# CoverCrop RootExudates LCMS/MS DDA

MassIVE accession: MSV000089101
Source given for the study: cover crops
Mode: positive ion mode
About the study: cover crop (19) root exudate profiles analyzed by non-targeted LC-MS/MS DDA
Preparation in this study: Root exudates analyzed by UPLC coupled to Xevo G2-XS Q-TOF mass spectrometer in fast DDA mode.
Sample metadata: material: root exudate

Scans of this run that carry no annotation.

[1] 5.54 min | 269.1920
252.174 8
172.093 7
168.937 6
153.117 11
153.109 13
152.107 100
143.050 5
126.113 5
125.096 16
124.112 80
114.096 7
107.087 16
100.112 16
97.108 9
97.101 9
83.093 5
79.053 15
67.056 5

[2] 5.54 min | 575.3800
539.224 44
531.341 72
520.323 36
497.364 52
496.114 52
490.098 44
437.054 49
433.150 100
415.158 55
405.216 38
399.216 45
371.128 65
357.291 48
270.223 49
210.150 61
207.066 36
182.156 55
153.095 83

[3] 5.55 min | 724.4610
708.456 12
708.440 18
707.453 62
707.428 21
513.331 9
469.307 12
319.213 21
275.181 11
231.160 25
221.149 12
195.124 17
187.129 9
177.118 30
177.110 37
143.116 13
133.088 100
113.096 17
89.059 36

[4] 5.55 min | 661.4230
644.341 62
603.069 89
597.872 54
556.898 100
539.614 64
513.285 53
510.863 68
490.945 54
469.290 56
355.090 72
279.132 54

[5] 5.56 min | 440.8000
349.157 12
341.235 11
337.211 10
323.239 10
322.245 17
279.218 11
268.718 10
268.221 14
228.165 22
227.187 14
227.174 16
210.159 21
210.146 18
205.179 12
184.170 31
155.130 10
115.097 14
114.093 100

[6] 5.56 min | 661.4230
656.722 81
652.891 60
617.019 63
551.279 63
551.054 63
430.311 100

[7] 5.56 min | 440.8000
423.187 11
413.353 22
401.134 16
341.250 12
328.212 13
279.204 15
277.232 15
268.214 30
266.210 12
228.157 16
210.156 14
209.166 19
196.173 18
184.168 16
127.086 18
114.097 22
114.090 100
112.120 13

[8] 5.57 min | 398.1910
393.113 9
381.192 9
380.270 12
358.219 10
358.202 16
358.189 19
357.203 100
325.145 18
316.188 11
309.256 18
299.140 11
299.111 9
297.077 11
287.093 9
263.128 9
251.090 14
167.116 19
165.101 11

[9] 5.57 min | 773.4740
768.018 100

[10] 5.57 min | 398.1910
383.100 20
380.191 22
376.392 24
359.183 16
357.214 100
357.199 84
340.192 28
278.225 16
247.087 15
246.146 23
235.099 19
228.133 23
207.129 27
184.139 17
184.089 15
179.076 19
111.047 33
99.109 49

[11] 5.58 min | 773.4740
651.746 100

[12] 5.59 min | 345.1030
328.203 100
328.186 78
327.139 39
326.250 55
313.178 48
313.167 55
285.104 40
285.065 36
263.148 73
263.136 31
207.068 32
175.116 36
172.051 70
164.037 39
149.107 48
137.078 40
112.114 37
111.055 42
